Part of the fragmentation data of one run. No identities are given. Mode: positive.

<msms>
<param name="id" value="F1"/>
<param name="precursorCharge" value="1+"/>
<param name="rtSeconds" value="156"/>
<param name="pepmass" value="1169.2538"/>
<mass_to_charge>105.047 127.039 139.039 163.039 247.060 259.059 287.055 287.084 289.070 301.072 348.732 407.077 413.085 425.085 427.101 431.078 449.086 533.111 543.088 557.107 575.117 693.127 695.140 711.131 729.146 746.889 941.471 944.826</mass_to_charge>
<relInt>6 9 14 12 31 7 100 9 9 11 6 14 8 11 9 5 8 26 9 10 15 7 8 14 16 13 6 6</relInt>
</msms>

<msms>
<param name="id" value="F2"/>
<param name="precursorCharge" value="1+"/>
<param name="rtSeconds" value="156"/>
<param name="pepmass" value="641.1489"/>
<mass_to_charge>120.076 120.972 139.039 163.039 291.039 413.089 529.607</mass_to_charge>
<relInt>7 6 100 15 7 13 7</relInt>
</msms>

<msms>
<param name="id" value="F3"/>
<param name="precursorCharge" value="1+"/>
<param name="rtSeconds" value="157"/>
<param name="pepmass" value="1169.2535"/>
<mass_to_charge>110.095 127.039 129.939 135.044 139.039 153.018 163.039 179.892 247.059 259.060 287.054 289.070 301.070 352.705 395.076 407.077 409.089 425.085 435.072 449.092 533.106 543.093 545.376 575.117 695.134 711.128 729.146 746.924</mass_to_charge>
<relInt>6 6 5 5 15 5 10 5 33 13 100 14 14 6 6 10 7 15 7 8 29 11 6 16 14 10 14 12</relInt>
</msms>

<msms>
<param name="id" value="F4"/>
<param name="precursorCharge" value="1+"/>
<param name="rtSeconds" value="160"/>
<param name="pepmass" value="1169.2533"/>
<mass_to_charge>127.039 135.045 139.039 163.040 247.059 259.060 271.061 287.055 289.070 301.070 407.077 413.085 425.087 427.102 435.071 533.105 557.109 569.106 575.119 587.116 690.741 693.120 695.133 711.132 729.142 735.133 841.419 930.398</mass_to_charge>
<relInt>11 7 13 7 31 11 9 100 11 13 12 10 18 9 7 26 9 9 15 10 8 8 9 18 17 7 7 6</relInt>
</msms>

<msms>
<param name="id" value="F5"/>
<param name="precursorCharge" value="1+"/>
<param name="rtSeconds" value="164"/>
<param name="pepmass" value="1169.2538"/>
<mass_to_charge>84.030 135.044 163.038 247.060 248.093 259.060 287.026 287.054 289.071 301.072 337.007 337.045 377.767 407.074 425.084 427.099 533.107 575.121 690.955 711.129 729.145 745.648 872.097</mass_to_charge>
<relInt>5 6 8 26 5 10 4 100 10 8 12 18 6 15 9 12 29 8 8 10 13 9 7</relInt>
</msms>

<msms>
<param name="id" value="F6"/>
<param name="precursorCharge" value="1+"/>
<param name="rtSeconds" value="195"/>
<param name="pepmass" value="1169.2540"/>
<mass_to_charge>127.039 139.039 163.039 245.047 247.060 259.060 271.061 287.054 289.072 301.072 337.032 337.066 407.076 409.093 413.085 425.086 427.103 435.071 533.108 543.091 557.106 575.117 693.122 695.139 711.133 729.140 745.499 745.620</mass_to_charge>
<relInt>14 10 8 9 25 13 7 100 9 14 7 10 12 9 9 17 9 7 36 10 7 11 7 9 12 13 8 8</relInt>
</msms>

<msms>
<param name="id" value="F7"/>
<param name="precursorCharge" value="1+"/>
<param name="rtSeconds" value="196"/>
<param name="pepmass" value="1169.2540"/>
<mass_to_charge>127.039 135.044 139.039 163.039 247.060 259.060 271.059 287.055 289.071 299.057 301.070 407.076 409.093 413.085 425.084 427.102 435.072 533.107 543.091 557.108 573.103 575.119 693.120 695.140 711.133 729.142 745.619 999.207</mass_to_charge>
<relInt>10 5 13 11 31 15 10 100 12 5 13 14 8 6 16 10 6 29 11 7 5 14 6 10 20 12 8 5</relInt>
</msms>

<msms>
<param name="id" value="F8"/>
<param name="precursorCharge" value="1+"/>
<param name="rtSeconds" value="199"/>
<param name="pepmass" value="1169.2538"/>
<mass_to_charge>127.039 135.044 139.039 153.018 163.039 247.060 259.060 271.059 287.054 289.070 301.071 407.075 409.092 413.084 425.087 427.102 431.074 435.069 449.086 533.107 543.088 557.107 575.118 693.122 695.139 711.132 729.144</mass_to_charge>
<relInt>8 6 11 4 9 36 14 10 100 12 11 13 7 7 16 8 5 4 9 26 8 7 13 7 10 16 16</relInt>
</msms>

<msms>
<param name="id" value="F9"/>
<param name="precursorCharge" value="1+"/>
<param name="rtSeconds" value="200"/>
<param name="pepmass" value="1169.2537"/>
<mass_to_charge>127.039 135.044 139.039 153.018 163.038 247.060 259.059 271.060 287.054 289.070 299.055 301.070 407.075 409.091 413.088 425.086 427.101 435.069 449.085 533.107 543.093 557.107 575.117 587.118 693.124 695.137 711.133 729.141</mass_to_charge>
<relInt>9 7 10 5 6 31 15 10 100 11 6 9 12 6 6 15 8 5 7 21 8 7 12 5 7 10 16 14</relInt>
</msms>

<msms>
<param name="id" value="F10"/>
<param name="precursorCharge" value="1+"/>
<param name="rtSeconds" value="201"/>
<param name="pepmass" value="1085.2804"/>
<mass_to_charge>139.039 146.060 188.070 205.097 247.060 257.044 259.060 283.060 287.055 289.069 301.070 395.075 407.076 409.091 413.086 425.085 427.103 431.078 435.071 449.084 533.107 543.090 557.106 573.099 575.119 695.140 711.134 729.143</mass_to_charge>
<relInt>8 5 43 11 9 8 12 4 100 11 19 7 7 6 12 16 14 5 5 7 50 18 7 7 9 13 24 32</relInt>
</msms>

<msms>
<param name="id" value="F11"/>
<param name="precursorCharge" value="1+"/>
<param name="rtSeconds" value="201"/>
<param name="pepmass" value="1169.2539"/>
<mass_to_charge>127.039 135.044 139.039 153.018 163.038 247.060 259.059 271.059 283.059 287.054 289.070 301.070 395.077 407.075 409.091 413.087 425.086 427.101 435.069 449.086 533.106 543.094 557.108 575.114 693.118 695.138 711.133 729.143</mass_to_charge>
<relInt>6 6 12 5 9 33 16 9 6 100 12 9 5 13 7 6 11 7 6 8 23 8 9 17 7 12 12 17</relInt>
</msms>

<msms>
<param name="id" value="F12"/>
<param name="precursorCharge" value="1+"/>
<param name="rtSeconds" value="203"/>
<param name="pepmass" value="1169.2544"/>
<mass_to_charge>127.039 139.039 153.018 163.039 245.044 247.060 259.059 271.060 287.054 289.070 299.054 301.070 337.087 395.074 407.075 409.093 425.085 427.104 449.084 533.108 543.091 555.093 557.105 575.117 695.131 711.135 729.145 745.497</mass_to_charge>
<relInt>6 14 6 9 6 33 11 8 100 10 6 13 7 7 16 11 16 9 8 26 11 6 7 13 7 14 19 8</relInt>
</msms>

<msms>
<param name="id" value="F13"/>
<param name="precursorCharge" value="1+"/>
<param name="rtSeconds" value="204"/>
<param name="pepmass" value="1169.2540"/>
<mass_to_charge>127.039 139.039 163.038 245.044 247.059 259.060 271.060 287.054 287.084 289.070 301.071 395.072 407.076 413.084 425.086 435.069 449.086 533.107 543.095 557.112 569.109 573.107 575.118 695.142 711.130 729.143 745.499 999.184</mass_to_charge>
<relInt>10 14 9 6 28 16 8 100 7 11 14 6 19 10 14 8 9 33 8 6 7 9 16 9 12 20 7 7</relInt>
</msms>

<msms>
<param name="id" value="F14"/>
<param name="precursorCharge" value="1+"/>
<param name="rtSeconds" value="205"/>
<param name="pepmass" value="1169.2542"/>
<mass_to_charge>127.039 139.039 163.038 247.059 259.059 271.060 275.054 287.054 289.071 301.070 337.092 407.075 409.091 413.085 425.087 427.104 431.075 435.070 449.087 533.107 543.093 569.106 575.115 693.128 695.134 711.134 729.143 745.584</mass_to_charge>
<relInt>12 14 8 35 16 9 7 100 10 15 9 13 11 11 17 10 8 11 12 35 8 14 17 8 9 19 15 10</relInt>
</msms>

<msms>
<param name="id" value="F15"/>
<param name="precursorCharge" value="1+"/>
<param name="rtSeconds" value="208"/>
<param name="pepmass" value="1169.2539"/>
<mass_to_charge>127.039 135.044 139.039 163.039 247.059 259.060 287.055 289.070 301.070 313.680 329.065 395.075 407.078 409.091 425.088 427.103 431.071 435.066 449.082 533.107 557.106 573.104 575.116 695.137 711.134 729.145 868.041 968.059</mass_to_charge>
<relInt>7 6 16 11 25 10 100 10 15 6 6 9 12 7 16 10 7 6 8 39 9 6 14 9 12 19 6 6</relInt>
</msms>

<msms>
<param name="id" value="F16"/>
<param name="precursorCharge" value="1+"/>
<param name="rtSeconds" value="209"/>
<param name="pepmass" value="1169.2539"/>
<mass_to_charge>127.039 135.044 139.039 247.060 259.060 271.059 287.055 289.070 301.071 329.063 407.076 409.091 425.086 427.101 449.090 533.108 543.093 557.107 569.116 573.103 575.115 585.100 695.135 711.132 719.127 729.140 881.207 999.187</mass_to_charge>
<relInt>16 9 9 34 14 8 100 17 17 8 17 8 16 10 10 40 14 9 8 8 14 8 8 22 7 14 8 7</relInt>
</msms>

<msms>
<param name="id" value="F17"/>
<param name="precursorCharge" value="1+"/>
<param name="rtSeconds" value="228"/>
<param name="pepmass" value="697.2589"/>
<mass_to_charge>208.096 281.082 311.091 328.117 370.149</mass_to_charge>
<relInt>53 7 100 63 9</relInt>
</msms>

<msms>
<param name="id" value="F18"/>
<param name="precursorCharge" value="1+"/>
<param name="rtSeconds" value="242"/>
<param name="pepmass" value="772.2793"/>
<mass_to_charge>235.075 263.070 265.085 295.096 312.122</mass_to_charge>
<relInt>9 14 8 100 64</relInt>
</msms>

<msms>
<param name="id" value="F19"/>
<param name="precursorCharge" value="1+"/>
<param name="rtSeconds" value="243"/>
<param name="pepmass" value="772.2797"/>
<mass_to_charge>235.075 263.070 265.085 295.096 312.122</mass_to_charge>
<relInt>8 13 7 100 59</relInt>
</msms>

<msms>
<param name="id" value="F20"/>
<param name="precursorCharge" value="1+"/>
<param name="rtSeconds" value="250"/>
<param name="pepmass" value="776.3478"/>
<mass_to_charge>265.085 295.096 312.122</mass_to_charge>
<relInt>13 100 34</relInt>
</msms>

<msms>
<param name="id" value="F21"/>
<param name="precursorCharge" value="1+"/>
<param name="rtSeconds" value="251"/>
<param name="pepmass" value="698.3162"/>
<mass_to_charge>265.086 295.096 312.122</mass_to_charge>
<relInt>12 100 28</relInt>
</msms>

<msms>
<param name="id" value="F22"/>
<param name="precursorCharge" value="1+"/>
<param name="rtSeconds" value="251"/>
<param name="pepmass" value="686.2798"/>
<mass_to_charge>265.086 295.096 312.122</mass_to_charge>
<relInt>15 100 23</relInt>
</msms>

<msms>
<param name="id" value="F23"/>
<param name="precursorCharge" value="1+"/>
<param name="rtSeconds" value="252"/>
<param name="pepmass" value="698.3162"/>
<mass_to_charge>265.085 295.096 312.122</mass_to_charge>
<relInt>14 100 31</relInt>
</msms>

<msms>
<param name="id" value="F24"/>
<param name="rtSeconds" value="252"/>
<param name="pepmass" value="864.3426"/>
<mass_to_charge>265.085 295.096 312.122</mass_to_charge>
<relInt>15 100 35</relInt>
</msms>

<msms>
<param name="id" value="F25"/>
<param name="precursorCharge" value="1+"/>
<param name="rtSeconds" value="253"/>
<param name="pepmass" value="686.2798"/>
<mass_to_charge>265.085 295.096 312.122</mass_to_charge>
<relInt>13 100 24</relInt>
</msms>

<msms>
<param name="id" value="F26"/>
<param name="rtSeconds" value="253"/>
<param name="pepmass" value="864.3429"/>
<mass_to_charge>265.085 295.096 312.122</mass_to_charge>
<relInt>14 100 34</relInt>
</msms>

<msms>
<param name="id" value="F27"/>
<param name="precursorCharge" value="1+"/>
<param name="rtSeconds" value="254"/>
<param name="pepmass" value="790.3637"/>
<mass_to_charge>265.085 295.096 312.122</mass_to_charge>
<relInt>12 100 29</relInt>
</msms>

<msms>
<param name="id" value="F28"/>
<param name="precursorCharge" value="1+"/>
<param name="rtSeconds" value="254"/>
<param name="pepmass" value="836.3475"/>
<mass_to_charge>265.086 295.096 312.122</mass_to_charge>
<relInt>14 100 27</relInt>
</msms>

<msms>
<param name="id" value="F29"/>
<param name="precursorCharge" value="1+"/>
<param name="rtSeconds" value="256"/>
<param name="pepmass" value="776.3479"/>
<mass_to_charge>265.085 295.096 312.122</mass_to_charge>
<relInt>13 100 26</relInt>
</msms>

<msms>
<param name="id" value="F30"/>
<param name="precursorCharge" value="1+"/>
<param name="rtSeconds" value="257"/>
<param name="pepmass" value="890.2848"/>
<mass_to_charge>265.085 295.096 312.122 313.070 337.070 367.081 397.090 415.102 433.112</mass_to_charge>
<relInt>15 100 27 10 8 8 6 11 32</relInt>
</msms>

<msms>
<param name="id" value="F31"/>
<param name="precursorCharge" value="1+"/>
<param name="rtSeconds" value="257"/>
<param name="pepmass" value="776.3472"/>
<mass_to_charge>265.085 295.096 312.123</mass_to_charge>
<relInt>13 100 31</relInt>
</msms>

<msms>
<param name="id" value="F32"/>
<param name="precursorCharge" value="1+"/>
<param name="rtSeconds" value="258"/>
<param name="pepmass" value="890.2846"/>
<mass_to_charge>265.085 283.060 295.096 312.122 313.070 337.070 367.081 379.081 397.091 415.101 433.112</mass_to_charge>
<relInt>15 4 100 22 13 9 9 4 7 15 34</relInt>
</msms>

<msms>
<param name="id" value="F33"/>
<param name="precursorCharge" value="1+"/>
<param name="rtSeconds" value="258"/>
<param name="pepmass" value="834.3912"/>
<mass_to_charge>265.085 295.096 312.122</mass_to_charge>
<relInt>14 100 30</relInt>
</msms>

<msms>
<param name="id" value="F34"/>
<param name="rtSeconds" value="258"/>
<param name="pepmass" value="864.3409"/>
<mass_to_charge>265.085 295.096 312.122 325.106 342.133</mass_to_charge>
<relInt>17 100 33 16 16</relInt>
</msms>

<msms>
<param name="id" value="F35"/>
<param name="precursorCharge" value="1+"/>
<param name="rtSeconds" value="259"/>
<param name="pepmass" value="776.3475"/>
<mass_to_charge>265.085 295.096 312.122</mass_to_charge>
<relInt>15 100 27</relInt>
</msms>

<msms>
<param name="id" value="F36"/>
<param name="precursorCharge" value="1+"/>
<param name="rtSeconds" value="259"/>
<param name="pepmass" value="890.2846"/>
<mass_to_charge>265.086 283.059 295.096 312.122 313.071 337.068 367.080 397.094 415.102 433.112</mass_to_charge>
<relInt>13 4 100 28 11 7 9 7 15 37</relInt>
</msms>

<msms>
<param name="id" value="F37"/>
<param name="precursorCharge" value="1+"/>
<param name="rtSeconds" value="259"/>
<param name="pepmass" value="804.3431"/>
<mass_to_charge>265.085 295.096 312.122</mass_to_charge>
<relInt>15 100 32</relInt>
</msms>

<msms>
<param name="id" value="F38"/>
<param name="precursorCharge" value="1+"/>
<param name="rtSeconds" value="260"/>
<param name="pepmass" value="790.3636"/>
<mass_to_charge>265.086 295.096 312.123</mass_to_charge>
<relInt>13 100 29</relInt>
</msms>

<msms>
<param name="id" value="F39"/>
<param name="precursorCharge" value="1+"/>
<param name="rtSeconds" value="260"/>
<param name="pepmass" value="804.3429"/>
<mass_to_charge>265.085 295.096 312.122</mass_to_charge>
<relInt>12 100 36</relInt>
</msms>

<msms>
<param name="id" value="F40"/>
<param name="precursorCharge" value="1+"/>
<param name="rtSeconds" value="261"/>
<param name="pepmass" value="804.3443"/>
<mass_to_charge>265.085 295.096 296.100 297.102 312.122</mass_to_charge>
<relInt>8 100 16 12 31</relInt>
</msms>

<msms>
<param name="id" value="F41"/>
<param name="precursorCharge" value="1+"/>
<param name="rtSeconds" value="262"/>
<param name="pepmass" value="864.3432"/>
<mass_to_charge>265.085 295.096 312.122</mass_to_charge>
<relInt>17 100 25</relInt>
</msms>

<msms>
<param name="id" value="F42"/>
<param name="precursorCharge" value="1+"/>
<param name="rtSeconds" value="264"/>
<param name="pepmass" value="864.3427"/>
<mass_to_charge>265.085 295.096 312.122</mass_to_charge>
<relInt>16 100 22</relInt>
</msms>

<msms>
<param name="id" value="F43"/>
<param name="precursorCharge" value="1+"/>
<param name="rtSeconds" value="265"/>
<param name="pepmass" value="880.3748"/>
<mass_to_charge>256.934 265.088 280.110 295.096 296.103 297.100 311.127 312.122 328.153 345.838</mass_to_charge>
<relInt>6 12 25 92 28 7 100 22 37 7</relInt>
</msms>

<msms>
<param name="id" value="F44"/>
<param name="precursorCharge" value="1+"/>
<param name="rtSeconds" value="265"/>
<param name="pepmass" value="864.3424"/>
<mass_to_charge>265.085 295.096 312.122</mass_to_charge>
<relInt>16 100 22</relInt>
</msms>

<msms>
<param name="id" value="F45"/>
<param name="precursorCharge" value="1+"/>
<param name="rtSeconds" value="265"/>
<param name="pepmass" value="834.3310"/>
<mass_to_charge>265.085 295.096 312.122</mass_to_charge>
<relInt>15 100 23</relInt>
</msms>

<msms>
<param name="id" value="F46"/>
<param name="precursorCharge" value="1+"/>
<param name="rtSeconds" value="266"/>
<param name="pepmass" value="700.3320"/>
<mass_to_charge>265.085 295.096 312.122</mass_to_charge>
<relInt>13 100 28</relInt>
</msms>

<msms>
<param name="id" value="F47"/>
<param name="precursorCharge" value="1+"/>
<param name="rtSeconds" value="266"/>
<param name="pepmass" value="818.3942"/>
<mass_to_charge>265.085 295.096 312.122</mass_to_charge>
<relInt>14 100 27</relInt>
</msms>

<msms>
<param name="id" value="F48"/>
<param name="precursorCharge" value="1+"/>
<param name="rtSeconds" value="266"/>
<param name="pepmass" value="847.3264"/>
<mass_to_charge>265.085 295.096 312.122</mass_to_charge>
<relInt>15 100 24</relInt>
</msms>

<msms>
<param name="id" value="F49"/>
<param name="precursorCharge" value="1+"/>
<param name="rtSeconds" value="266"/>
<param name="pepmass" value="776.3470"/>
<mass_to_charge>265.085 295.096 312.122</mass_to_charge>
<relInt>13 100 29</relInt>
</msms>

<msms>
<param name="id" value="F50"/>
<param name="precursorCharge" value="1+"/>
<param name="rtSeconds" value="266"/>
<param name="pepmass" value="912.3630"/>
<mass_to_charge>265.085 295.096 312.122</mass_to_charge>
<relInt>17 100 23</relInt>
</msms>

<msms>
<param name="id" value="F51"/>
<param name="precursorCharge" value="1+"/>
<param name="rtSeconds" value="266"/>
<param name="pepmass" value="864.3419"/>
<mass_to_charge>265.085 295.096 312.122</mass_to_charge>
<relInt>15 100 23</relInt>
</msms>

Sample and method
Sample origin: Laurus nobilis
Instrument: Orbitrap Fusion
Material: stem
Setting: botanical garden, adult live plants
Data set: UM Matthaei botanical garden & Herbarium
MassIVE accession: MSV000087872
